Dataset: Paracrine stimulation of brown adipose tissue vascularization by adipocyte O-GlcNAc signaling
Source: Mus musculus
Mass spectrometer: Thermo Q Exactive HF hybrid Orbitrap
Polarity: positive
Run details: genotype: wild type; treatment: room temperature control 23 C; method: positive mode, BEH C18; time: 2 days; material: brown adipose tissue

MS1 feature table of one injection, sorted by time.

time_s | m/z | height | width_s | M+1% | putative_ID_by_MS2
7 | 141.9588 | 5.9e6 | 7 | - |
15 | 141.9588 | 6.1e6 | 7 | - |
17 | 141.9588 | 5.9e6 | 4 | - |
28 | 172.9772 | 1.6e7 | 12 | - |
33 | 110.0089 | 2.5e7 | 3 | 3 |
33 | 128.0195 | 2.1e7 | 3 | 3 |
33 | 141.9588 | 7.4e6 | 4 | - |
33 | 147.1129 | 4.4e7 | 2 | 11 |
33 | 112.0871 | 5.9e6 | 3 | 6 |
34 | 147.1129 | 6.8e7 | 3 | 7 |
34 | 169.0950 | 6.8e6 | 3 | 7 |
35 | 175.1191 | 3.5e7 | 2 | - | Arginine, C6H14N4O2 [M+H]+
35 | 130.0864 | 1.9e7 | 3 | 10 |
35 | 191.0769 | 5.1e6 | 3 | 5 |
35 | 226.9516 | 1.4e7 | 4 | 4 |
36 | 122.9246 | 3.2e7 | 3 | 1 |
36 | 242.9254 | 3.1e7 | 3 | 3 |
36 | 258.8993 | 2.9e7 | 3 | 3 |
36 | 274.8732 | 2.2e7 | 3 | 4 |
36 | 90.9768 | 1.1e7 | 3 | 1 |
36 | 190.9122 | 9.5e6 | 3 | 2 |
36 | 394.8741 | 7.5e6 | 3 | 5 |
36 | 120.1020 | 7.5e6 | 2 | - | C5H14NO2+
36 | 410.8481 | 6.9e6 | 3 | 5 |
36 | 326.8866 | 6.8e6 | 3 | 4 |
36 | 478.8359 | 6.5e6 | 3 | 7 |
36 | 106.9507 | 6.4e6 | 3 | - |
36 | 462.8619 | 6.4e6 | 3 | 7 |
36 | 105.1104 | 5.9e6 | 2 | - |
36 | 174.9383 | 5.7e6 | 3 | - |
36 | 213.0750 | 7.4e6 | 3 | 7 |
36 | 290.8472 | 5.5e6 | 3 | - |
36 | 342.8606 | 5.0e6 | 3 | 4 |
37 | 104.1071 | 4.2e8 | 2 | 0 | C5H14NO+
37 | 175.1191 | 7.2e7 | 3 | 7 | Arginine, C6H14N4O2 [M+H]+
37 | 105.1104 | 2.4e7 | 3 | 2 |
37 | 219.0267 | 2.2e7 | 3 | 6 |
37 | 90.0550 | 1.1e7 | 2 | - |
37 | 185.9600 | 8.1e6 | 2 | - |
37 | 169.9860 | 7.5e6 | 2 | - |
37 | 207.2069 | 5.4e6 | 2 | - |
38 | 104.1070 | 4.0e8 | 3 | 0 | C5H14NO+
38 | 147.0766 | 7.4e7 | 2 | 10 | Glutamine, C5H10N2O3 [M+H]+
38 | 203.0528 | 4.8e7 | 2 | 6 |
38 | 148.0040 | 4.4e7 | 3 | 2 |
38 | 156.0770 | 1.6e7 | 6 | 7 | histidine, C6H9N3O2 [M+H]+
38 | 163.9779 | 1.4e7 | 3 | 2 |
38 | 169.0585 | 1.4e7 | 2 | 5 |
38 | 265.1117 | 1.2e7 | 2 | 11 |
38 | 76.0394 | 1.1e7 | 2 | - |
38 | 265.2121 | 8.6e6 | 2 | - |
38 | 296.0659 | 8.4e6 | 3 | 8 |
38 | 185.0325 | 8.0e6 | 2 | - |
38 | 383.1159 | 5.3e6 | 2 | - |
38 | 155.0429 | 5.1e6 | 2 | - |
39 | 162.1125 | 7.4e8 | 2 | 8 | C7H16NO3+
39 | 280.0919 | 1.2e7 | 3 | 7 |
39 | 231.0646 | 5.6e6 | 2 | - |
39 | 398.0332 | 5.3e6 | 3 | - |
39 | 258.1100 | 1.7e8 | 3 | 9 |
39 | 147.0766 | 1.2e8 | 3 | 6 | Glutamine, C5H10N2O3 [M+H]+
39 | 130.0501 | 8.6e7 | 3 | 6 |
39 | 126.0221 | 6.1e7 | 3 | 2 |
39 | 106.0500 | 3.5e7 | 3 | 4 | C3H7NO3 [M+H]+
39 | 184.0736 | 3.1e7 | 3 | 6 | Phosphocholine, C5H15NO4P [M]+
39 | 102.0551 | 1.3e7 | 2 | 4 |
39 | 132.0761 | 1.2e7 | 2 | - |
39 | 221.1861 | 1.2e7 | 2 | 12 |
39 | 216.0633 | 1.2e7 | 3 | 6 |
39 | 251.0366 | 1.0e7 | 4 | 3 |
39 | 110.0272 | 9.5e6 | 3 | - |
39 | 272.0893 | 6.8e6 | 3 | 10 |
39 | 215.0698 | 5.9e6 | 3 | 7 |
40 | 118.0864 | 1.5e8 | 3 | 3 |
40 | 90.0551 | 6.8e7 | 3 | 4 |
40 | 120.0657 | 6.6e7 | 2 | 4 |
40 | 237.1810 | 1.3e7 | 2 | 12 | C10H25N2O4+
40 | 279.1913 | 8.5e6 | 2 | - |
40 | 84.0445 | 8.0e6 | 3 | - |
40 | 176.1032 | 7.4e6 | 3 | 10 |
40 | 114.0663 | 5.5e6 | 4 | - |
40 | 134.0449 | 3.8e7 | 5 | 5 | C4H7NO4 [M+H]+
40 | 120.1020 | 2.7e7 | 4 | 6 | C5H14NO2+
40 | 249.1558 | 1.3e7 | 2 | 10 |
40 | 203.1505 | 1.1e7 | 2 | - |
40 | 146.1178 | 8.5e6 | 2 | - |
40 | 192.1232 | 8.1e6 | 3 | 9 |
40 | 166.0534 | 5.2e6 | 3 | - |
41 | 132.0768 | 8.3e8 | 2 | 0 |
41 | 134.1175 | 1.6e8 | 2 | 9 |
41 | 126.0221 | 5.2e7 | 5 | 3 |
41 | 133.0802 | 3.9e7 | 2 | 11 |
41 | 123.0552 | 1.7e7 | 2 | - |
41 | 133.0739 | 9.8e6 | 2 | - |
41 | 251.1966 | 7.4e6 | 2 | - |
41 | 149.0639 | 7.3e6 | 4 | 16 |
41 | 263.1462 | 6.6e6 | 2 | - |
41 | 162.0763 | 1.1e7 | 3 | 7 |
41 | 102.0915 | 7.1e6 | 3 | - |
41 | 214.0514 | 6.6e6 | 3 | - |
41 | 205.0821 | 5.4e6 | 3 | 6 |
42 | 134.1176 | 2.1e8 | 2 | 7 |
42 | 116.0707 | 1.8e8 | 3 | 6 |
42 | 204.1232 | 1.3e8 | 3 | 10 | C9H18NO4+
42 | 160.1334 | 8.2e7 | 2 | 9 | C8H18NO2+
42 | 230.0959 | 3.2e7 | 3 | 8 | Ergothioneine, C9H15N3O2S [M+H]+
42 | 244.0929 | 1.6e7 | 3 | 11 |
42 | 112.0507 | 1.6e7 | 3 | 5 |
42 | 248.1493 | 1.0e7 | 3 | 9 |
42 | 124.0588 | 7.8e6 | 3 | - |
42 | 238.0135 | 7.1e6 | 6 | 7 |
42 | 169.0358 | 6.6e6 | 3 | 5 |
42 | 248.1129 | 6.5e6 | 3 | 12 |
42 | 203.1393 | 5.2e6 | 2 | 10 |
42 | 167.1181 | 5.2e6 | 2 | - |
42 | 118.0863 | 2.1e8 | 2 | 6 |
42 | 137.0459 | 1.1e8 | 2 | 6 |
42 | 113.0347 | 7.5e6 | 4 | 5 |
43 | 118.0863 | 2.1e8 | 4 | 6 |
43 | 72.0809 | 3.9e7 | 2 | 5 |
43 | 150.0585 | 1.2e7 | 2 | - | Methionine, C5H11NO2S [M+H]+
43 | 269.0880 | 7.8e6 | 4 | 11 |
43 | 136.0759 | 1.2e7 | 2 | 8 | C8H10NO+
43 | 133.0319 | 9.4e6 | 2 | - | C5H9O2S+
44 | 182.0814 | 8.5e7 | 4 | 10 | C9H12NO3+
44 | 153.0408 | 3.1e7 | 3 | 5 |
44 | 165.0548 | 1.4e7 | 4 | 8 |
44 | 118.0864 | 1.2e8 | 2 | 0 |
44 | 150.0585 | 8.8e7 | 4 | 0 | Methionine, C5H11NO2S [M+H]+
44 | 134.0449 | 1.5e7 | 2 | - | C4H7NO4 [M+H]+
45 | 118.0864 | 6.6e7 | 2 | 0 |
45 | 123.0554 | 6.2e7 | 5 | - |
49 | 104.1071 | 6.2e6 | 6 | - |
49 | 141.9588 | 5.2e6 | 9 | 3 |
50 | 172.9773 | 1.3e7 | 8 | 2 |
51 | 123.0554 | 4.2e7 | 4 | - |
53 | 150.0586 | 1.9e7 | 8 | - | Methionine, C5H11NO2S [M+H]+
53 | 123.0555 | 5.2e7 | 5 | - |
54 | 98.9843 | 1.8e8 | 2 | - |
54 | 275.0529 | 5.5e6 | 4 | 8 |
55 | 98.9843 | 2.5e8 | 2 | 0 |
55 | 261.0372 | 9.4e6 | 5 | 6 |
55 | 207.0057 | 7.9e6 | 4 | 7 | C6H8O6P+
55 | 225.0162 | 5.5e6 | 5 | 6 | C6H10O7P+
56 | 196.9615 | 2.4e7 | 3 | - |
56 | 243.0267 | 1.3e7 | 5 | 6 | C6H12O8P+
56 | 109.0287 | 8.0e6 | 5 | 6 | C6H5O2+
56 | 247.0580 | 5.4e6 | 4 | 6 |
57 | 348.0705 | 1.2e7 | 3 | 10 |
58 | 150.0586 | 3.9e7 | 2 | - | Methionine, C5H11NO2S [M+H]+
58 | 153.0410 | 2.7e7 | 2 | - |
58 | 169.0360 | 1.2e7 | 3 | 6 | Uric acid, C5H4N4O3 [M+H]+
58 | 182.0816 | 1.2e7 | 2 | - | C9H12NO3+
58 | 133.0321 | 9.5e6 | 4 | - | C5H9O2S+
58 | 204.1234 | 9.2e6 | 4 | 9 | C9H18NO4+
59 | 123.0555 | 2.1e8 | 4 | 0 |
59 | 308.0913 | 9.2e6 | 3 | 11 |
60 | 123.0554 | 2.2e8 | 3 | 0 |
60 | 137.0460 | 1.4e8 | 4 | 6 |
60 | 133.0321 | 1.4e7 | 4 | 5 | C5H9O2S+
60 | 182.0815 | 2.1e7 | 8 | 10 | C9H12NO3+
60 | 124.0588 | 1.5e7 | 4 | 3 |
61 | 98.9843 | 6.2e7 | 8 | - |
61 | 153.0409 | 6.1e7 | 5 | 6 |
62 | 113.0000 | 5.7e6 | 5 | 1 |
67 | 307.0831 | 2.1e7 | 4 | 24 |
67 | 130.0500 | 5.0e6 | 2 | 6 | C5H8NO3+
68 | 182.0814 | 2.1e7 | 4 | - | C9H12NO3+
68 | 130.0501 | 5.9e6 | 4 | 5 | C5H8NO3+
70 | 132.1021 | 1.4e7 | 2 | - |
72 | 86.0965 | 9.8e6 | 2 | - | C5H12N+
72 | 86.0965 | 1.4e7 | 2 | - | C5H12N+
74 | 98.9843 | 1.6e7 | 11 | - |
75 | 86.0965 | 1.4e7 | 2 | - | C5H12N+
79 | 86.0966 | 1.6e7 | 2 | - | C5H12N+
79 | 98.9844 | 8.0e6 | 4 | - |
81 | 132.1019 | 1.2e8 | 2 | 7 |
81 | 135.1208 | 3.7e7 | 5 | - |
81 | 137.0459 | 6.8e6 | 14 | - |
81 | 364.0653 | 5.2e6 | 16 | - |
81 | 86.0965 | 2.9e7 | 3 | - | C5H12N+
82 | 89.1154 | 6.5e6 | 2 | 6 |
82 | 86.0966 | 2.8e7 | 2 | - | C5H12N+
83 | 135.1208 | 4.2e7 | 4 | 6 |
83 | 86.0966 | 3.5e7 | 2 | - | C5H12N+
83 | 132.1020 | 2.0e8 | 5 | 7 |
83 | 98.9843 | 6.3e6 | 16 | - |
84 | 86.0966 | 3.3e7 | 5 | 6 | C5H12N+
85 | 86.0966 | 3.1e7 | 3 | 7 | C5H12N+
85 | 137.0460 | 8.0e6 | 3 | - |
86 | 135.1209 | 3.1e7 | 2 | - |
86 | 132.1020 | 1.8e8 | 9 | 8 |
87 | 86.0966 | 2.8e7 | 2 | - | C5H12N+
87 | 137.0460 | 1.2e7 | 2 | - |
89 | 86.0965 | 2.9e7 | 8 | - | C5H12N+
90 | 137.0459 | 2.0e7 | 2 | - |
91 | 133.1052 | 9.1e6 | 4 | - |
92 | 137.0459 | 2.7e7 | 2 | - |
93 | 349.0541 | 3.7e7 | 10 | 11 |
93 | 89.1153 | 5.3e6 | 10 | - |
96 | 132.1020 | 1.3e8 | 2 | 0 | C6H14NO2+
96 | 86.0965 | 2.3e7 | 5 | 6 | C5H12N+
97 | 132.1020 | 1.5e8 | 5 | 0 | C6H14NO2+
97 | 137.0459 | 3.3e7 | 8 | 6 |
97 | 135.1208 | 2.1e7 | 2 | 0 |
97 | 269.0880 | 8.5e6 | 9 | 11 |
98 | 141.9588 | 5.0e6 | 10 | - |
99 | 141.9589 | 5.3e6 | 4 | - |
104 | 141.9588 | 5.0e6 | 3 | - |
107 | 141.9588 | 5.1e6 | 4 | - |
108 | 172.9772 | 1.0e7 | 39 | - |
110 | 141.9588 | 5.1e6 | 2 | - |
115 | 141.9588 | 5.2e6 | 6 | - |
119 | 141.9588 | 5.2e6 | 2 | - |
125 | 141.9588 | 5.2e6 | 12 | - |
130 | 172.9772 | 1.1e7 | 25 | - |
135 | 141.9588 | 5.4e6 | 4 | - |
136 | 141.9588 | 5.1e6 | 3 | - |
141 | 141.9588 | 5.2e6 | 9 | - |
149 | 141.9588 | 5.1e6 | 2 | - |
150 | 128.1078 | 9.1e6 | 2 | - |
150 | 120.0809 | 4.9e7 | 2 | - | C8H10N+
150 | 141.9589 | 5.8e6 | 8 | - |
153 | 163.9769 | 7.5e6 | 20 | - |
153 | 175.1167 | 9.6e7 | 5 | - |
153 | 120.0810 | 8.6e7 | 3 | 9 | C8H10N+
154 | 166.0864 | 2.6e8 | 5 | 10 |
154 | 128.1078 | 4.2e7 | 7 | - |
154 | 103.0544 | 8.3e6 | 6 | - |
155 | 121.0845 | 9.3e6 | 4 | - |
157 | 166.0864 | 3.8e8 | 4 | 11 | C9H12NO2+
157 | 175.1167 | 1.5e8 | 4 | 0 |
157 | 120.0810 | 1.4e8 | 5 | 0 | C8H10N+
157 | 121.0843 | 1.3e7 | 4 | 4 |
157 | 174.1135 | 1.2e7 | 8 | - |
157 | 103.0544 | 1.0e7 | 4 | 9 |
157 | 128.1078 | 4.0e7 | 5 | 0 |
158 | 141.9589 | 5.6e6 | 6 | 3 |
159 | 120.0811 | 4.1e7 | 2 | - | C8H10N+
167 | 141.9588 | 5.1e6 | 9 | - |
172 | 141.9588 | 5.2e6 | 4 | - |
174 | 141.9588 | 5.1e6 | 2 | - |
181 | 172.9772 | 5.6e6 | 11 | - |
182 | 220.1180 | 5.2e7 | 4 | 10 | pantothenic acid, C9H17NO5 [M+H]+
182 | 242.1000 | 5.3e6 | 4 | 10 |
182 | 141.9588 | 5.3e6 | 8 | - |
185 | 247.1288 | 2.5e7 | 3 | 11 | aspartylleucine, C10H18N2O5 [M+H]+
186 | 141.9588 | 5.0e6 | 2 | - |
192 | 141.9588 | 6.0e6 | 10 | - |
193 | 172.9772 | 5.6e6 | 12 | - |
193 | 210.1285 | 2.9e8 | 3 | 11 |
193 | 192.0958 | 9.3e7 | 3 | 0 |
193 | 193.1018 | 3.9e7 | 3 | 14 |
193 | 191.0897 | 2.2e7 | 4 | 3 |
194 | 209.1226 | 2.2e7 | 3 | 13 |
195 | 193.1020 | 2.7e7 | 2 | 20 |
196 | 205.0973 | 1.3e8 | 3 | 12 | C11H13N2O2+
196 | 188.0708 | 7.5e7 | 3 | 12 |
197 | 163.9768 | 1.2e7 | 46 | 4 |
209 | 281.1130 | 5.9e6 | 3 | 14 | Asp-Phe, C13H16N2O5 [M+H]+
216 | 141.9588 | 5.2e6 | 4 | - |
217 | 114.0915 | 9.6e6 | 2 | 7 |
242 | 163.9768 | 1.2e7 | 73 | - |
259 | 457.2660 | 7.2e6 | 4 | 22 | C21H37N4O7+
261 | 149.0235 | 5.6e6 | 4 | 10 |
285 | 163.9768 | 1.1e7 | 22 | - |
286 | 172.1334 | 5.4e6 | 6 | 10 |
297 | 163.9768 | 1.0e7 | 10 | - |
311 | 163.9768 | 9.5e6 | 76 | - |
322 | 109.1013 | 1.1e8 | 3 | 8 | C8H13+
322 | 167.1044 | 5.2e7 | 3 | 0 |
322 | 127.1119 | 2.2e7 | 3 | 7 |
322 | 110.1046 | 1.1e7 | 2 | 4 |
322 | 145.1225 | 8.7e6 | 3 | 10 |
332 | 218.2116 | 6.2e6 | 3 | 14 |
343 | 163.0607 | 9.6e6 | 11 | - |
366 | 139.1119 | 5.4e6 | 2 | - | Isophorone, C9H14O [M+H]+
368 | 139.1119 | 1.4e7 | 2 | 10 | Isophorone, C9H14O [M+H]+
380 | 264.2321 | 8.6e6 | 3 | 17 | C17H30NO+
380 | 84.9598 | 5.0e6 | 6 | - |
390 | 183.1358 | 1.8e7 | 3 | 10 |
391 | 84.9598 | 5.4e6 | 14 | - |
396 | 84.9598 | 5.0e6 | 2 | - |
398 | 84.9598 | 5.3e6 | 7 | - |
399 | 84.9598 | 5.0e6 | 2 | - |
403 | 84.9598 | 5.4e6 | 5 | - |
404 | 163.9767 | 5.1e6 | 42 | - |
405 | 246.2427 | 7.1e6 | 3 | 14 | C14H32NO2+
406 | 84.9598 | 5.2e6 | 2 | - |
408 | 84.9597 | 5.4e6 | 3 | - |
410 | 261.1096 | 5.4e6 | 4 | 14 |
410 | 84.9598 | 5.4e6 | 2 | - |
416 | 84.9598 | 5.5e6 | 2 | - |
420 | 84.9598 | 5.5e6 | 2 | - |
426 | 158.1541 | 7.3e6 | 3 | 10 | C9H20NO+
426 | 84.9598 | 5.8e6 | 14 | - |
428 | 244.1906 | 5.9e6 | 3 | 14 | C13H26NO3+
428 | 226.1801 | 5.4e6 | 3 | 13 |
431 | 84.9598 | 5.7e6 | 4 | - |
432 | 228.1958 | 1.3e7 | 4 | 15 |
433 | 73.0648 | 5.8e6 | 6 | - |
435 | 84.9597 | 5.6e6 | 3 | - |
438 | 84.9598 | 5.6e6 | 2 | - |
441 | 387.1799 | 1.0e8 | 3 | 24 |
441 | 404.2066 | 4.8e7 | 3 | 23 | C22H30NO6+
441 | 409.1619 | 2.4e7 | 4 | 24 |
441 | 135.0805 | 2.1e7 | 3 | 9 | C9H11O+
441 | 432.2380 | 7.2e6 | 5 | 27 |
441 | 267.1226 | 6.4e6 | 3 | 15 | C14H19O5+
441 | 105.0700 | 5.7e6 | 3 | 10 |
441 | 790.3793 | 5.2e6 | 3 | 55 |
443 | 84.9598 | 5.5e6 | 6 | - |
447 | 84.9598 | 5.9e6 | 6 | - |
453 | 274.2741 | 2.9e8 | 3 | 18 |
454 | 84.9598 | 6.5e6 | 7 | 2 |
455 | 318.3005 | 9.9e6 | 3 | 21 |
455 | 141.9588 | 5.6e6 | 44 | 4 |
455 | 116.9860 | 5.0e6 | 10 | - |
456 | 311.1854 | 9.6e6 | 3 | 19 | C17H27O5+
459 | 230.2478 | 8.6e6 | 3 | 15 |
463 | 186.2217 | 1.0e7 | 2 | 13 | C12H28N+
465 | 272.2581 | 5.2e7 | 4 | - |
465 | 195.1017 | 1.1e7 | 4 | 12 |
468 | 84.9598 | 6.3e6 | 18 | - |
468 | 258.2425 | 4.6e7 | 4 | 17 |
472 | 272.2583 | 5.9e6 | 21 | - |
472 | 149.0962 | 8.9e6 | 2 | 19 | C10H13O+
472 | 73.0649 | 5.1e6 | 9 | - |
473 | 415.2114 | 7.6e7 | 3 | 26 |
473 | 432.2381 | 4.2e7 | 3 | 26 |
473 | 437.1934 | 2.2e7 | 3 | 27 |
473 | 460.2695 | 6.9e6 | 4 | 27 | C26H38NO6+
473 | 236.0883 | 5.2e6 | 3 | 24 |
474 | 172.1698 | 1.5e7 | 3 | 12 |
479 | 228.1958 | 9.6e6 | 4 | 14 |
482 | 84.9598 | 5.9e6 | 2 | - |
484 | 116.9860 | 5.2e6 | 5 | - |
485 | 279.1015 | 2.6e7 | 3 | 20 | C18H15O3+
485 | 325.1433 | 1.3e7 | 3 | 22 | C20H21O4+
485 | 347.1253 | 1.1e7 | 3 | 23 |
485 | 415.2116 | 7.5e6 | 3 | 27 |
485 | 141.9588 | 5.5e6 | 15 | - |
487 | 116.9860 | 5.3e6 | 6 | - |
488 | 302.3053 | 1.7e7 | 3 | 20 |
488 | 635.4766 | 8.8e6 | 3 | 41 |
488 | 363.2996 | 7.3e6 | 3 | 20 |
488 | 79.5590 | 5.8e6 | 2 | - |
489 | 318.2415 | 7.0e8 | 3 | 20 |
489 | 340.2236 | 1.0e8 | 3 | 20 |
489 | 317.2387 | 1.0e7 | 3 | - |
489 | 73.0649 | 5.4e6 | 6 | - |
490 | 229.1412 | 5.2e6 | 8 | - |
494 | 84.9598 | 6.3e6 | 3 | - |
494 | 241.1775 | 1.3e7 | 3 | 14 |
494 | 73.0649 | 1.0e7 | 5 | - |
494 | 183.1358 | 7.7e6 | 3 | 10 |
497 | 235.1692 | 1.6e7 | 3 | 17 | C15H23O2+
497 | 84.9598 | 6.2e6 | 3 | 2 |
498 | 277.1797 | 6.7e6 | 2 | 19 | C17H25O3+
498 | 141.9588 | 5.1e6 | 6 | - |
498 | 116.9860 | 5.1e6 | 6 | - |
499 | 186.1855 | 6.5e6 | 3 | 12 |
501 | 296.2218 | 6.8e6 | 3 | 18 |
501 | 84.9598 | 6.1e6 | 7 | - |
501 | 249.1849 | 5.7e6 | 3 | 17 | C16H25O2+
502 | 73.0649 | 6.5e6 | 4 | - |
505 | 141.9588 | 5.2e6 | 4 | - |
506 | 163.0755 | 2.7e7 | 3 | 11 | C10H11O2+
506 | 365.1357 | 1.9e7 | 4 | 21 |
506 | 343.1538 | 1.0e7 | 4 | 22 | C20H23O5+
508 | 191.0858 | 8.2e6 | 2 | 17 |
508 | 73.0649 | 7.5e6 | 4 | - |
508 | 84.9598 | 6.2e6 | 4 | - |
512 | 337.2348 | 4.2e7 | 3 | 18 |
512 | 332.2795 | 3.4e7 | 3 | 19 | C18H38NO4+
512 | 315.2529 | 2.5e7 | 3 | 20 |
512 | 279.2318 | 2.3e7 | 3 | 21 |
512 | 297.2424 | 2.1e7 | 3 | 19 | C18H33O3+
512 | 73.0649 | 9.0e6 | 5 | - |
512 | 149.0235 | 3.7e7 | 3 | - |
512 | 280.1624 | 1.2e7 | 3 | - |
512 | 302.1443 | 5.2e6 | 3 | - |
514 | 330.3366 | 6.1e6 | 3 | 21 | C20H44NO2+
514 | 116.9861 | 5.3e6 | 11 | - |
515 | 229.1412 | 5.4e6 | 8 | - |
516 | 279.1591 | 9.3e7 | 3 | 18 | C16H23O4+
516 | 301.1410 | 4.7e7 | 3 | - |
516 | 205.0863 | 1.9e7 | 3 | 14 |
517 | 149.0235 | 6.4e7 | 2 | 10 |
517 | 280.2635 | 9.0e6 | 5 | 22 |
517 | 84.9598 | 6.9e6 | 11 | 2 |
517 | 87.0806 | 8.0e6 | 4 | - |
517 | 298.2741 | 5.6e6 | 3 | 20 | C18H36NO2+
517 | 141.9588 | 5.3e6 | 12 | - |
519 | 116.9861 | 5.2e6 | 4 | - |
521 | 84.9598 | 7.2e6 | 6 | - |
521 | 201.2045 | 5.7e6 | 3 | - |
521 | 296.2583 | 2.3e7 | 6 | 20 | C18H34NO2+
521 | 318.2403 | 1.2e7 | 6 | - | C18H33NNaO2+
521 | 116.9861 | 5.5e6 | 3 | - |
